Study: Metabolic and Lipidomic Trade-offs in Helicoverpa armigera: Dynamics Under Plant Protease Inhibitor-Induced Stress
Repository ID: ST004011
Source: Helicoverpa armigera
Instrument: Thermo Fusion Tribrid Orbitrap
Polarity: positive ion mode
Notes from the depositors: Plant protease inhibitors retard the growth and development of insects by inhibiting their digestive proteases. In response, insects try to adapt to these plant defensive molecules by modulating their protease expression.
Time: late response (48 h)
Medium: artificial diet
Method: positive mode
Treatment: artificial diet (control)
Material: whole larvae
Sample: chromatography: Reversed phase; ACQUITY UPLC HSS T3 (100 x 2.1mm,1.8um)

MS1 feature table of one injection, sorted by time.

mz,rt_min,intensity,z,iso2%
778.560,8.47,3.7e4,-,-
412.378,8.47,3.6e4,-,-
356.909,8.47,3.6e4,-,-
484.457,8.50,9.2e5,1,-
639.457,8.50,7.1e5,1,-
551.467,8.50,6.3e5,1,-
820.607,8.50,4.5e5,1,-
822.562,8.50,4.0e5,1,-
794.591,8.50,3.8e5,1,-
937.580,8.50,3.7e5,1,-
816.575,8.50,3.3e5,1,-
703.524,8.50,2.7e5,-,-
681.541,8.50,2.6e5,1,-
927.533,8.50,2.3e5,-,-
842.589,8.50,1.9e5,-,-
608.488,8.50,1.7e5,1,-
633.449,8.50,1.3e5,-,-
384.383,8.50,1.2e5,-,-
741.489,8.50,1.1e5,-,-
944.560,8.50,1.1e5,-,-
640.551,8.50,9.8e4,-,-
739.534,8.50,9.5e4,-,-
633.470,8.50,9.3e4,-,-
876.802,8.50,8.1e4,1,-
838.558,8.50,7.8e4,-,-
557.457,8.50,6.5e4,-,-
311.221,8.50,5.9e4,-,-
603.460,8.50,5.2e4,-,-
619.454,8.50,4.9e4,-,-
607.455,8.50,4.5e4,-,-
1059.453,8.50,4.4e4,-,-
689.496,8.50,3.6e4,-,-
719.507,8.53,3.7e5,1,-
714.551,8.53,3.6e5,1,-
790.559,8.53,1.6e5,1,-
663.531,8.53,1.5e5,-,-
311.185,8.53,1.2e5,-,-
647.486,8.53,8.8e4,1,-
333.167,8.53,8.5e4,-,-
834.062,8.53,5.8e4,-,-
442.335,8.53,4.8e4,-,-
922.734,8.53,4.6e4,-,-
309.205,8.53,4.4e4,-,-
949.514,8.53,4.2e4,-,-
328.834,8.53,4.0e4,-,-
649.661,8.56,5.5e4,-,-
606.471,8.56,4.5e4,-,-
697.658,8.59,4.5e5,1,-
321.315,8.59,2.2e5,-,-
966.664,8.59,1.4e5,1,-
586.540,8.59,1.3e5,1,-
310.310,8.59,5.5e4,-,-
924.508,8.59,5.2e4,-,-
527.435,8.59,4.2e4,-,-
945.565,8.59,4.1e4,-,-
812.048,8.59,4.0e4,-,-
282.279,8.59,3.7e4,-,-
962.674,8.62,4.4e5,1,21
961.651,8.62,3.9e5,1,-
584.488,8.62,1.6e5,1,-
1007.583,8.62,1.2e5,-,-
928.540,8.62,1.1e5,-,-
664.515,8.62,9.7e4,1,-
789.692,8.62,8.8e4,-,-
898.544,8.62,5.9e4,-,-
451.355,8.62,5.6e4,-,-
707.557,8.65,5.1e5,1,-
766.707,8.65,4.3e5,1,16
772.549,8.65,2.5e5,1,-
766.465,8.65,2.5e5,1,-
934.689,8.65,1.4e5,-,-
879.720,8.65,1.3e5,1,-
820.547,8.65,1.3e5,1,-
669.470,8.65,1.1e5,-,-
622.504,8.65,9.1e4,-,-
322.310,8.65,8.4e4,-,-
585.593,8.65,7.5e4,-,-
645.470,8.65,6.7e4,1,-
790.036,8.65,6.0e4,2,-
278.219,8.65,5.4e4,-,-
322.295,8.65,4.7e4,-,-
594.480,8.65,4.4e4,-,-
391.404,8.65,3.8e4,-,-
673.501,8.68,8.2e5,1,8
326.251,8.68,4.4e5,1,7
395.367,8.68,3.3e5,1,-
690.550,8.68,1.7e5,1,-
580.434,8.68,1.1e5,1,-
635.499,8.68,1.1e5,1,-
605.465,8.68,7.2e4,-,-
415.147,8.68,6.2e4,-,-
730.502,8.68,5.5e4,1,-
411.362,8.68,4.6e4,-,-
427.251,8.68,4.1e4,-,-
647.512,8.71,5.4e5,1,-
668.546,8.71,3.8e5,1,-
740.567,8.71,3.6e5,1,-
768.513,8.71,3.2e5,1,-
874.544,8.71,1.0e5,1,-
908.514,8.71,5.4e4,-,-
830.497,8.71,4.9e4,-,-
484.517,8.71,4.6e4,-,-
899.504,8.71,4.0e4,-,-
756.518,8.74,2.0e5,1,-
431.196,8.74,1.9e5,-,-
431.151,8.74,7.4e4,-,-
352.266,8.74,7.0e4,-,-
431.156,8.74,6.8e4,-,-
806.496,8.74,6.1e4,1,-
671.486,8.77,2.3e5,1,-
431.165,8.77,1.8e5,-,-
661.515,8.77,1.2e5,1,-
420.319,8.77,1.1e5,-,-
409.329,8.77,1.1e5,1,-
553.483,8.77,1.1e5,-,-
709.574,8.77,7.7e4,1,-
767.521,8.77,7.1e4,2,-
745.507,8.77,6.8e4,2,-
717.553,8.77,5.2e4,-,-
486.430,8.77,5.1e4,-,-
727.584,8.77,4.2e4,-,-
580.457,8.77,4.1e4,-,-
294.214,8.77,3.9e4,-,-
454.498,8.81,1.7e5,1,-
734.578,8.81,9.2e4,1,-
714.507,8.81,5.0e4,-,-
630.448,8.81,4.7e4,1,-
469.329,8.81,4.4e4,-,-
723.996,8.81,4.0e4,-,-
574.377,8.84,8.4e5,1,5
591.404,8.84,1.4e5,1,-
447.347,8.84,1.1e5,-,-
296.230,8.84,8.9e4,-,-
664.457,8.84,7.1e4,-,-
664.534,8.84,5.7e4,-,-
579.333,8.84,4.7e4,-,-
464.430,8.84,4.2e4,-,-
331.284,8.84,3.9e4,-,-
468.477,8.87,9.1e5,1,6
297.278,8.87,4.4e5,1,-
510.488,8.87,2.4e5,1,-
826.538,8.87,2.3e5,1,12
740.522,8.87,1.5e5,1,-
265.252,8.87,1.0e5,-,-
423.285,8.87,9.6e4,-,-
618.545,8.87,8.6e4,1,-
600.556,8.87,4.3e4,-,-
784.491,8.90,7.9e5,1,14
419.315,8.90,3.8e5,-,-
689.546,8.90,3.3e5,-,-
579.499,8.90,2.6e5,1,-
441.297,8.90,2.5e5,1,-
743.567,8.90,4.2e4,-,-
403.354,8.93,3.1e5,-,-
536.504,8.93,3.0e5,1,-
398.399,8.93,1.4e5,1,-
502.344,8.93,5.3e4,-,-
723.494,8.93,4.5e4,-,-
365.377,8.93,4.0e4,-,-
687.531,8.96,6.0e5,1,65
936.619,8.96,1.7e5,1,-
398.345,8.96,1.5e5,-,-
659.513,8.96,1.0e5,1,-
393.336,8.96,9.8e4,1,-
709.513,8.96,6.7e4,-,-
941.575,8.96,6.6e4,1,-
701.481,8.96,5.3e4,2,-
679.468,8.96,4.8e4,2,-
437.435,8.96,4.8e4,-,-
681.428,8.96,3.9e4,-,-
670.468,8.99,3.0e5,1,11
587.507,8.99,3.0e5,-,-
786.528,8.99,1.4e5,1,-
778.559,8.99,8.8e4,-,-
399.347,8.99,6.9e4,-,-
571.493,8.99,6.2e4,-,-
765.549,8.99,3.7e4,-,-
716.567,9.02,1.8e5,1,-
597.509,9.02,1.7e5,1,-
752.522,9.02,1.6e5,1,-
760.492,9.02,1.1e5,-,-
420.404,9.02,5.0e4,-,-
745.586,9.02,4.3e4,-,-
500.467,9.06,1.7e5,1,-
676.492,9.06,8.1e4,1,-
721.523,9.06,5.1e4,-,-
775.432,9.06,4.3e4,-,-
820.606,9.09,4.0e5,1,16
802.538,9.09,3.6e5,1,-
488.394,9.09,6.6e4,-,-
657.455,9.09,3.6e4,-,-
547.520,9.12,7.1e4,-,-
485.360,9.12,7.0e4,-,-
505.290,9.15,2.1e5,1,-
615.423,9.15,1.2e5,-,-
649.527,9.15,6.2e4,-,-
777.549,9.15,5.5e4,-,-
431.388,9.15,5.4e4,-,-
591.459,9.18,5.1e5,1,7
742.583,9.18,4.0e5,1,14
736.491,9.18,3.4e5,1,11
610.468,9.18,2.3e5,1,-
747.538,9.18,1.7e5,1,17
637.514,9.18,1.3e5,1,-
640.551,9.18,7.9e4,-,-
522.316,9.18,7.9e4,1,-
770.851,9.18,4.9e4,-,-
354.373,9.18,4.8e4,-,-
758.473,9.18,4.4e4,-,-
527.272,9.18,4.1e4,-,-
477.394,9.18,3.9e4,-,-
359.352,9.18,3.8e4,-,-
631.527,9.18,3.7e4,-,-
769.520,9.18,3.7e4,-,-
407.388,9.21,2.4e5,1,-
595.411,9.21,1.9e5,1,-
599.428,9.21,8.9e4,1,-
667.415,9.21,8.3e4,-,-
463.378,9.21,6.7e4,-,-
577.367,9.21,6.7e4,-,-
573.430,9.21,6.5e4,-,-
606.509,9.21,3.8e4,-,-
523.355,9.24,7.1e5,1,-
530.456,9.24,5.7e5,1,-
407.367,9.24,5.6e5,1,-
529.436,9.24,3.2e5,1,-
442.404,9.24,1.4e5,1,-
488.446,9.24,1.3e5,1,-
528.438,9.24,1.1e5,-,-
729.579,9.24,1.1e5,1,-
516.441,9.24,7.5e4,-,-
707.445,9.24,7.1e4,1,-
702.863,9.24,7.0e4,-,-
424.415,9.24,6.2e4,-,-
343.299,9.24,4.9e4,-,-
589.483,9.24,4.7e4,-,-
649.515,9.24,4.6e4,-,-
353.232,9.24,4.6e4,-,-
541.566,9.27,7.8e5,1,9
540.426,9.27,1.9e5,1,-
479.530,9.27,1.4e5,1,-
776.578,9.27,1.3e5,-,-
770.534,9.27,6.1e4,1,-
600.556,9.27,4.7e4,-,-
689.587,9.27,4.6e4,-,-
547.435,9.27,3.7e4,-,-
843.420,9.27,3.6e4,-,-
758.533,9.30,2.8e5,1,26
434.306,9.30,1.3e5,-,-
366.373,9.30,1.1e5,1,-
800.522,9.30,1.1e5,1,-
666.530,9.30,1.0e5,1,-
619.481,9.30,8.6e4,-,-
724.489,9.30,7.9e4,-,-
645.449,9.30,4.2e4,-,-
566.478,9.30,4.1e4,-,-
780.516,9.30,3.8e4,-,-
653.441,9.33,3.0e5,1,-
850.544,9.33,2.6e5,1,-
698.499,9.33,2.2e5,1,-
697.479,9.33,1.0e5,-,-
804.602,9.33,1.0e5,-,-
407.290,9.33,9.7e4,-,-
732.518,9.33,8.2e4,1,-
833.517,9.33,7.1e4,-,-
692.835,9.33,5.9e4,-,-
577.444,9.33,5.5e4,-,-
859.533,9.33,5.0e4,-,-
590.477,9.33,4.4e4,-,-
535.397,9.33,4.4e4,-,-
715.539,9.33,3.8e4,-,-
649.502,9.36,7.1e5,1,10
644.546,9.36,2.6e5,1,-
631.480,9.36,1.9e5,1,-
900.560,9.36,9.6e4,1,-
876.801,9.36,7.5e4,-,-
313.237,9.36,6.9e4,-,-
855.499,9.36,6.5e4,-,-
609.509,9.36,6.2e4,-,-
582.473,9.36,5.0e4,-,-
470.384,9.36,4.5e4,-,-
877.482,9.36,4.2e4,-,-
876.560,9.39,3.4e5,1,-
881.515,9.39,9.1e4,1,-
990.667,9.39,8.4e4,1,-
624.847,9.39,7.5e4,-,-
465.143,9.39,6.7e4,-,-
760.822,9.39,5.5e4,-,-
881.757,9.39,5.2e4,-,-
903.498,9.39,4.9e4,-,-
572.488,9.39,4.8e4,-,-
609.492,9.39,4.1e4,-,-
714.507,9.39,4.0e4,-,-
424.363,9.39,3.9e4,-,-
647.486,9.42,6.0e5,1,-
670.562,9.42,5.6e5,1,8
642.530,9.42,2.8e5,1,-
720.541,9.42,1.7e5,1,-
726.508,9.42,8.9e4,1,-
421.329,9.42,7.6e4,-,-
635.524,9.42,7.0e4,-,-
489.816,9.42,6.2e4,-,-
598.452,9.42,4.8e4,-,-
390.370,9.42,4.4e4,-,-
661.528,9.45,3.7e5,1,-
395.388,9.45,2.9e5,1,-
647.538,9.45,2.4e5,1,-
417.370,9.45,1.1e5,-,-
607.545,9.45,1.1e5,-,-
615.499,9.45,9.9e4,-,-
625.555,9.45,9.7e4,-,-
482.529,9.45,8.3e4,-,-
517.344,9.45,7.1e4,-,-
608.549,9.45,6.9e4,-,-
691.492,9.45,6.5e4,-,-
568.457,9.45,6.4e4,-,-
578.512,9.45,5.6e4,-,-
697.572,9.45,5.2e4,-,-
652.514,9.45,5.0e4,-,-
782.534,9.45,5.0e4,-,-
653.535,9.45,4.8e4,-,-
505.545,9.45,4.4e4,-,-
614.499,9.45,4.2e4,-,-
445.790,9.45,3.7e4,-,-
695.510,9.48,4.5e5,1,10
691.538,9.48,3.8e5,1,-
822.562,9.48,1.9e5,1,-
650.535,9.48,1.4e5,-,-
567.582,9.48,1.2e5,1,-
656.494,9.48,1.1e5,-,-
291.195,9.48,1.0e5,-,-
593.497,9.48,8.9e4,-,-
763.497,9.48,8.8e4,1,-
831.484,9.48,6.1e4,-,-
599.380,9.48,5.7e4,-,-
616.421,9.48,5.1e4,-,-
768.518,9.48,4.1e4,-,-
414.430,9.48,4.1e4,-,-
601.444,9.48,3.9e4,-,-
668.546,9.52,4.6e5,-,-
766.538,9.52,3.5e5,1,-
794.533,9.52,3.3e5,1,-
686.475,9.52,1.3e5,1,-
709.573,9.52,8.3e4,-,-
419.352,9.52,7.9e4,-,-
695.556,9.52,5.9e4,-,-
828.554,9.52,5.6e4,-,-
784.512,9.55,4.3e5,1,-
689.475,9.55,6.7e4,-,-
615.539,9.55,6.6e4,-,-
601.523,9.55,5.9e4,-,-
598.503,9.55,5.8e4,-,-
762.564,9.55,5.8e4,-,-
758.497,9.55,5.4e4,-,-
633.450,9.55,5.1e4,-,-
789.620,9.55,5.1e4,-,-
640.566,9.58,2.6e5,-,-
613.624,9.58,1.2e5,-,-
661.495,9.58,1.1e5,-,-
648.519,9.58,7.6e4,-,-
762.528,9.61,3.7e5,1,-
482.493,9.61,3.5e5,-,-
605.529,9.61,3.4e5,1,-
764.580,9.61,3.2e5,-,-
464.143,9.61,3.1e5,-,-
653.475,9.61,3.1e5,1,-
446.119,9.61,2.8e5,-,-
730.529,9.61,2.5e5,-,-
614.572,9.61,2.1e5,-,-
483.496,9.61,2.0e5,-,-
793.499,9.61,1.6e5,1,-
806.494,9.61,1.5e5,-,-
309.242,9.61,1.2e5,-,-
771.517,9.61,1.2e5,-,-
818.591,9.61,8.1e4,-,-
690.507,9.61,8.1e4,-,-
663.530,9.64,6.6e5,1,-
512.552,9.64,5.4e5,-,-
703.538,9.64,4.4e5,1,-
319.284,9.64,4.4e5,-,-
293.211,9.64,3.9e5,-,-
629.475,9.64,3.7e5,-,-
430.914,9.64,3.6e5,-,-
412.415,9.64,3.3e5,-,-
407.332,9.64,2.9e5,-,-
559.472,9.64,2.7e5,-,-
447.116,9.64,2.7e5,-,-
313.273,9.64,2.5e5,-,-
305.268,9.64,2.3e5,-,-
362.926,9.64,2.3e5,-,-
341.304,9.64,2.2e5,-,-
498.901,9.64,2.0e5,-,-
566.888,9.64,2.0e5,-,-
226.951,9.64,1.7e5,-,-
1045.982,9.67,8.9e5,-,-
509.081,9.67,4.7e5,-,-
712.491,9.67,3.7e5,-,-
711.528,9.67,2.5e5,1,-
745.503,9.67,1.2e5,-,-
488.872,9.67,1.1e5,-,-
